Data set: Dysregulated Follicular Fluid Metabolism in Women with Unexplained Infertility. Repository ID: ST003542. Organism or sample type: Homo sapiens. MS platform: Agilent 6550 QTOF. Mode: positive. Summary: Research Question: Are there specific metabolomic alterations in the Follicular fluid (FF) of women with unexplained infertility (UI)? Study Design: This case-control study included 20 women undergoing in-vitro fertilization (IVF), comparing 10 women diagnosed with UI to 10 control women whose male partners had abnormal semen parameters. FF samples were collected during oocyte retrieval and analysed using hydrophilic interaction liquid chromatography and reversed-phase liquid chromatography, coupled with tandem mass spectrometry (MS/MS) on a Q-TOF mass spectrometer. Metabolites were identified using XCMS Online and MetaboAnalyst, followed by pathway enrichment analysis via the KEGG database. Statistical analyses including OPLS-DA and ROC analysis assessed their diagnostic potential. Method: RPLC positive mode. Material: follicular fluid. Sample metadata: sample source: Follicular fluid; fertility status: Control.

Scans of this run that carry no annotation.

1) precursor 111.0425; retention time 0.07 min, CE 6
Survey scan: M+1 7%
* 111.0427   1000
* 111.0789   39
* 110.0597   24
* 110.0331   12

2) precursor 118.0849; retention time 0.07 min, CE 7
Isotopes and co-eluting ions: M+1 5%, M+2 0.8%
* 118.0844   1000
* 101.0161   27

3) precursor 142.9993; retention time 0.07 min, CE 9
* 141.0666   1000
* 111.0438   664
* 127.0197   588
* 142.9965   560
* 100.9566   547
* 101.9564   451
* 112.0146   290
* 127.0038   275

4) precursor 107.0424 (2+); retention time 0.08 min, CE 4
* 109.0998   1000
* 115.0056   295
* 109.0748   165

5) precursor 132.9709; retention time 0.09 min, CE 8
* 105.0687   1000
* 128.9612   818
* 107.0434   640
* 113.9618   482
* 115.0014   334

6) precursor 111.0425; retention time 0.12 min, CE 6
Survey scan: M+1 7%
* 111.0422   1000
* 111.0783   62

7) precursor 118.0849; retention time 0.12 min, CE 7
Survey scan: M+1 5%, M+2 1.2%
* 118.0848   1000
* 101.0172   30

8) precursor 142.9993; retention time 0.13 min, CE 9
* 100.9499   1000
* 111.0107   985
* 126.0487   900
* 114.9465   738
* 111.0433   734
* 115.9810   555
* 103.9529   359
* 128.9540   341
* 142.9965   233

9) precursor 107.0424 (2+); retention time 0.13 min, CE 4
* 110.0586   1000
* 111.0773   276
* 109.0525   194

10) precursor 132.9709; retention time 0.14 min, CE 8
* 107.0471   1000
* 105.0682   909
* 119.0365   715
* 105.0495   378
* 115.0162   300

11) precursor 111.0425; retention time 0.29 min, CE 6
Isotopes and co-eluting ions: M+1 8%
* 111.0423   1000
* 111.0779   87
* 110.0586   8

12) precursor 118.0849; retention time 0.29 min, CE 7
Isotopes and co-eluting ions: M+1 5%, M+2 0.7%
* 118.0847   1000
* 101.0161   25

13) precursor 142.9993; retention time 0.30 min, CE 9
* 127.0203   1000
* 101.0161   811
* 102.0184   573
* 111.0381   513

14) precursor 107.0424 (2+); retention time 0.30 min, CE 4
* 109.0780   1000
* 109.0562   813
* 108.8198   185

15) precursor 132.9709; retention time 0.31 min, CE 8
* 115.0052   1000
* 116.0420   732
* 112.9644   720
* 132.9710   662
* 119.0354   537
* 113.9692   301
* 116.0686   293
* 114.9827   261
* 112.9797   159

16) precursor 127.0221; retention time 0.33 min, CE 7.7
* 127.0216   1000
* 101.0301   271

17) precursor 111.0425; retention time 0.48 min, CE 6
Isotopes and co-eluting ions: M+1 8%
* 111.0428   1000
* 111.0776   54
* 111.1977   14

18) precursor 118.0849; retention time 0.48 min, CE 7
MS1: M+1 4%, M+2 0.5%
* 118.0846   1000
* 100.0418   11

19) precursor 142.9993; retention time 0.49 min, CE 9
* 101.9494   1000
* 127.0196   796
* 128.0461   627
* 100.0328   506

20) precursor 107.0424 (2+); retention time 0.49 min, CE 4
* 109.1000   1000
* 111.0436   673
* 109.0635   394
* 109.0749   384
* 109.1398   67

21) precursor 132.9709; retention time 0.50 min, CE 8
* 105.0638   1000
* 101.0131   858
* 106.0477   687
* 107.0471   632
* 115.0836   531
* 108.0438   293
* 114.9342   135

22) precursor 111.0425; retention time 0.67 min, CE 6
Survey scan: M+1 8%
* 111.0422   1000
* 111.0782   126
* 111.1024   7

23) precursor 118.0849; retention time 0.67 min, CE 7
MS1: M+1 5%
* 118.0845   1000
* 101.0140   28

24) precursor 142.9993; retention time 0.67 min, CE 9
* 126.0870   1000
* 104.0347   831
* 103.9530   780
* 127.0235   623
* 125.0192   596
* 142.9965   365
* 116.0608   273
* 126.0275   265

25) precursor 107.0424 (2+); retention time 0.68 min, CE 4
* 109.0598   1000
* 109.0998   1000
* 109.0458   873
* 110.0546   571
* 111.0511   312

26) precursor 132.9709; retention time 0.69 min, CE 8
* 105.0681   1000
* 103.0503   948
* 114.9802   899
* 132.9697   737
* 114.9567   640
* 115.0049   612
* 116.0420   466
* 116.9933   399
* 103.0317   287

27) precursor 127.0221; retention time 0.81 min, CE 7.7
* 127.0219   1000
* 107.0402   626

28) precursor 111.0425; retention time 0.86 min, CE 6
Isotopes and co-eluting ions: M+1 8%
* 111.0424   1000
* 111.0797   40
* 110.0331   20
* 110.0550   18

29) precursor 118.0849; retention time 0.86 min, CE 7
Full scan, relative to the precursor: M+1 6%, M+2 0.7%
* 118.0847   1000

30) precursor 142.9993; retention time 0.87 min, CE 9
* 127.0214   1000
* 100.0749   752
* 113.9618   478
* 126.0103   436
* 102.0197   348
* 115.0500   335

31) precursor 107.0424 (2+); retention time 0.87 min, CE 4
* 144.0646   1000

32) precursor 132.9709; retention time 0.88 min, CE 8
* 107.0107   1000
* 117.0483   962
* 114.9454   840
* 103.9544   361

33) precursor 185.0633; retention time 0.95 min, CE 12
* 127.0221   1000
* 128.0225   212
* 129.0201   42

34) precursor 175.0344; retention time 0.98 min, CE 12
* 116.9936   1000
* 117.9941   145
* 118.9905   117
* 116.0117   59
* 114.9823   39
* 157.0669   30
* 139.0574   29
* 101.0265   23

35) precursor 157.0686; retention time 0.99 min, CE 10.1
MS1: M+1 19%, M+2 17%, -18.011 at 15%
* 100.0286   1000
* 101.0243   532
* 114.9826   494
* 139.0589   389
* 140.0551   300
* 116.9939   197
* 107.0412   149
* 113.9863   132
* 112.9671   112
* 157.0715   99
* 117.0361   83
* 113.9479   74
* 127.0209   68
* 119.0248   63
* 129.0000   63
* 140.0096   60
* 114.0138   60
* 112.9195   51

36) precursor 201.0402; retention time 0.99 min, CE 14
* 142.9984   1000
* 127.0217   561
* 143.9945   377
* 142.0385   351
* 143.0338   164
* 114.9837   107
* 101.0252   48
* 144.0338   41
* 125.9843   41
* 115.9924   37
* 141.0353   36
* 100.0226   31
* 141.9195   26
* 158.9346   25
* 129.9909   24
* 112.9676   21

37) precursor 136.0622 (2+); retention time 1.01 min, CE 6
* 107.0419   1000
* 107.5392   261
* 116.9927   243
* 118.9901   229
* 108.0410   186
* 117.9951   86
* 117.0349   46
* 115.0051   46
* 143.9720   43
* 136.0611   36
* 107.0647   33
* 127.0235   27
* 119.0281   26
* 119.0407   23
* 107.0831   21

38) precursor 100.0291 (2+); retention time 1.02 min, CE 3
* 100.0293   1000
* 102.9658   346
* 101.9832   115
* 121.0469   111
* 107.0111   59

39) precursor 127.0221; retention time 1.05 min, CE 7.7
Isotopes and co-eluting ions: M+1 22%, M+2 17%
* 108.9127   1000

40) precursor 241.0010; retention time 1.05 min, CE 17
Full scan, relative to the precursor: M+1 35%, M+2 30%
* 127.0212   1000
* 119.5226   134
* 136.0348   46
* 144.0061   32

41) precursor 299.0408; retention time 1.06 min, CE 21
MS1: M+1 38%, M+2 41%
* 199.0068   1000
* 180.9209   893
* 165.9944   254
* 116.9667   106

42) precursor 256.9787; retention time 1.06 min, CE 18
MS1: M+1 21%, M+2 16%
* 142.9977   1000
* 112.9537   817
* 114.9790   273
* 198.8603   238
* 158.9633   152

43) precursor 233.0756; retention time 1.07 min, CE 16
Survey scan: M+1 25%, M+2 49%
* 116.9938   1000
* 118.9905   205
* 117.9928   89
* 135.0034   81
* 134.9666   68
* 128.0052   50
* 172.0318   42
* 132.9713   35
* 128.0185   22

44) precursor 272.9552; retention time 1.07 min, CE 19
* 136.9248   1000
* 217.0650   381
* 157.0261   194

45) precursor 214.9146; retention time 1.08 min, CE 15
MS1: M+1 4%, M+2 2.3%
* 116.9970   1000
* 175.0281   749
* 114.9491   222
* 175.0521   64

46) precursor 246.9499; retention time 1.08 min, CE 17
* 132.9704   1000
* 189.0326   905
* 132.8871   715
* 143.0135   645
* 128.0670   644
* 164.0640   624
* 193.0951   506
* 129.9925   446
* 112.0759   422
* 205.0638   408
* 116.0667   281
* 142.0475   274
* 107.0573   271
* 170.0641   262
* 189.0656   94

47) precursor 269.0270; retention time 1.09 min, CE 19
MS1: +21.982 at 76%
* 117.0003   1000
* 136.0600   562
* 118.0038   385
* 134.9990   291
* 186.9642   259
* 211.9781   184
* 184.0848   183
* 108.9559   117
* 197.1152   92
* 233.0271   53
* 153.9431   35

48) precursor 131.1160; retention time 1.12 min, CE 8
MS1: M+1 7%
* 131.1158   1000
* 129.0999   10

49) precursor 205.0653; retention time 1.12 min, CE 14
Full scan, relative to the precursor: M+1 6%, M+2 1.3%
* 205.0648   1000
* 104.0669   237
* 119.0818   222

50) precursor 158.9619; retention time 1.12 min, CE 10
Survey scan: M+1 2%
* 158.0890   1000

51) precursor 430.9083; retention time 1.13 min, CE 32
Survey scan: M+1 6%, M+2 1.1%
* 213.0142   1000
* 158.9614   860
* 164.0251   782
* 175.9851   722
* 132.9818   711
* 192.9450   609
* 371.1570   593
* 243.0205   480
* 429.2065   396
* 131.0547   394
* 210.9301   282
* 283.0666   243
* 311.0667   152
* 324.1308   149
* 429.2828   145

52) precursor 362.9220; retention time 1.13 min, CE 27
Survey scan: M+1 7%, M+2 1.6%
* 158.9612   1000
* 202.0637   341
* 244.0757   301
* 208.0415   177
* 203.0485   147
* 305.0765   132
* 258.1463   95
* 191.0716   90
* 272.0564   89
* 168.0581   86
* 274.0863   85
* 270.0593   74
* 180.0576   32

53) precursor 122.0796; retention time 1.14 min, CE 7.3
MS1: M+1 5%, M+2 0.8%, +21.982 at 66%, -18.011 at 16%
* 122.0791   1000
* 102.9532   74

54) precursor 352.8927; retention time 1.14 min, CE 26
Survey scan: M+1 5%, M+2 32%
* 283.0644   1000
* 216.1154   590
* 158.9648   385
* 135.0030   297
* 176.0657   287
* 351.1274   249
* 239.0979   245
* 226.1148   212
* 114.0659   184
* 351.2217   149
* 192.0366   102

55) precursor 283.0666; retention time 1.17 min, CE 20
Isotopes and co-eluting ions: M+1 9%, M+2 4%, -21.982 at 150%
* 283.0669   1000
* 142.9496   7
* 140.9580   6
* 152.9593   6
* 239.0410   6
* 217.0841   5

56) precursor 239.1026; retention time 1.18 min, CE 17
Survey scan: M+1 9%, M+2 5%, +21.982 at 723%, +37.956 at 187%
* 239.1029   1000
* 131.1159   307
* 152.0353   83
* 143.1154   28
* 128.0931   28
* 112.0970   22
* 221.0935   20
* 132.1183   18
* 192.0519   16
* 237.0851   16
* 195.0747   15
* 100.0742   12
* 164.0361   12
* 113.1044   8
* 111.0910   8
* 141.1362   6

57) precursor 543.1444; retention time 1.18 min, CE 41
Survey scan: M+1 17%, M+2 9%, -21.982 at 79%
* 283.0664   1000
* 284.0690   41

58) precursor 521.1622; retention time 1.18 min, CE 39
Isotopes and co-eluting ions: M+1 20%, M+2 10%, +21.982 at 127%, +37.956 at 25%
* 283.0662   1000
* 284.0668   57
* 261.0832   55

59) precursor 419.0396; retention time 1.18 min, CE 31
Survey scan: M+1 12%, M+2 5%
* 283.0656   1000
* 284.0679   146

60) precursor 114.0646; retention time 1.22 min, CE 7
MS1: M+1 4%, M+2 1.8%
* 114.0643   1000
* 103.0530   15
